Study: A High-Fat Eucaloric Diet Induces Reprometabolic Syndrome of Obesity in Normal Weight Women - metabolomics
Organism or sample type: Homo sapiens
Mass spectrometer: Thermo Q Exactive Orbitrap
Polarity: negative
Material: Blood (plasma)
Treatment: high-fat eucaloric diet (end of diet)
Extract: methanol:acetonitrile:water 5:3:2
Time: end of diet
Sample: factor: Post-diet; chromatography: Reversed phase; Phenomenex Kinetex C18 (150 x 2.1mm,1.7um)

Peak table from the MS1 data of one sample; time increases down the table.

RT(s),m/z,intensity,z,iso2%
41,334.126,6.8e4,-,-
41,120.055,6.3e4,-,-
41,319.008,6.1e4,-,-
41,105.044,5.4e4,-,-
41,488.035,5.1e4,-,-
41,121.030,4.6e4,-,-
41,142.995,4.2e4,-,-
41,139.000,3.9e4,-,-
42,156.022,6.1e4,-,-
42,141.003,3.5e4,-,-
42,134.046,3.4e4,-,-
42,196.894,3.6e4,-,-
42,126.055,2.8e4,-,-
42,176.075,2.7e4,-,-
42,162.066,2.5e4,-,-
42,162.893,1.8e5,-,-
42,115.919,1.6e5,-,-
42,176.043,8.8e4,-,-
42,118.898,4.8e4,-,-
42,187.009,4.8e4,-,-
42,174.886,4.4e4,-,-
42,198.954,3.0e4,-,-
42,146.024,2.6e4,-,-
42,89.020,2.3e4,-,-
43,108.995,3.9e5,-,-
43,74.960,4.4e4,-,-
43,117.003,2.4e4,-,-
43,325.982,3.6e4,-,-
43,138.987,2.8e4,-,-
43,118.950,2.7e4,-,-
43,144.974,2.3e4,-,-
44,148.988,6.0e4,-,-
44,212.020,4.2e4,-,-
44,383.987,2.7e4,-,-
44,316.890,2.5e4,-,-
44,186.973,3.5e4,-,-
45,96.976,1.2e5,-,-
46,217.854,4.1e4,-,-
46,195.905,1.8e5,1,-
46,192.911,6.2e4,-,-
46,196.902,3.8e4,-,-
48,132.922,2.0e5,-,-
49,226.075,4.7e4,-,-
49,198.074,4.7e4,-,-
49,293.972,3.3e4,-,-
50,168.077,2.1e5,1,-
50,130.091,2.7e4,-,-
52,114.933,4.4e5,-,-
52,135.894,2.5e5,-,-
52,216.853,2.0e5,-,-
52,174.946,1.4e5,-,-
52,132.899,1.1e5,-,-
52,137.891,7.5e4,-,-
52,294.831,6.6e4,1,-
52,240.871,6.1e4,-,-
52,238.870,4.6e4,-,-
52,234.872,4.0e4,-,-
52,159.040,2.4e4,-,-
53,99.924,1.0e5,-,-
53,154.935,2.3e4,-,-
53,130.956,5.1e4,-,-
54,212.002,8.1e4,-,-
55,116.924,5.6e4,-,-
56,174.055,8.4e4,-,-
56,130.065,2.9e4,-,-
57,100.998,2.0e5,-,-
57,124.014,4.6e4,-,-
57,99.990,3.5e4,-,-
57,90.008,3.3e4,-,-
61,203.002,3.6e4,-,-
61,99.027,2.3e4,-,-
62,158.938,6.2e4,-,-
62,141.985,3.7e4,-,-
62,128.045,2.9e4,-,-
62,116.923,6.0e4,-,-
62,116.923,5.5e4,-,-
62,153.030,3.7e4,-,-
62,107.043,2.7e4,-,-
62,113.071,2.4e4,-,-
62,151.062,2.2e4,-,-
62,121.051,2.2e4,-,-
64,117.066,6.2e4,-,-
64,151.050,5.1e4,-,-
64,137.046,3.5e4,-,-
64,345.001,2.7e4,-,-
64,256.847,2.7e4,-,-
64,160.938,2.7e4,-,-
64,69.016,2.6e4,-,-
64,191.057,2.3e4,-,-
65,257.925,4.5e4,-,-
65,165.041,5.2e4,-,-
65,126.018,3.6e4,-,-
66,208.934,2.5e4,-,-
66,109.003,2.2e4,-,-
67,182.009,2.6e4,-,-
67,142.982,3.0e4,-,-
67,177.967,2.6e4,-,-
68,141.029,6.7e4,-,-
68,239.871,2.7e4,-,-
68,162.066,2.3e4,-,-
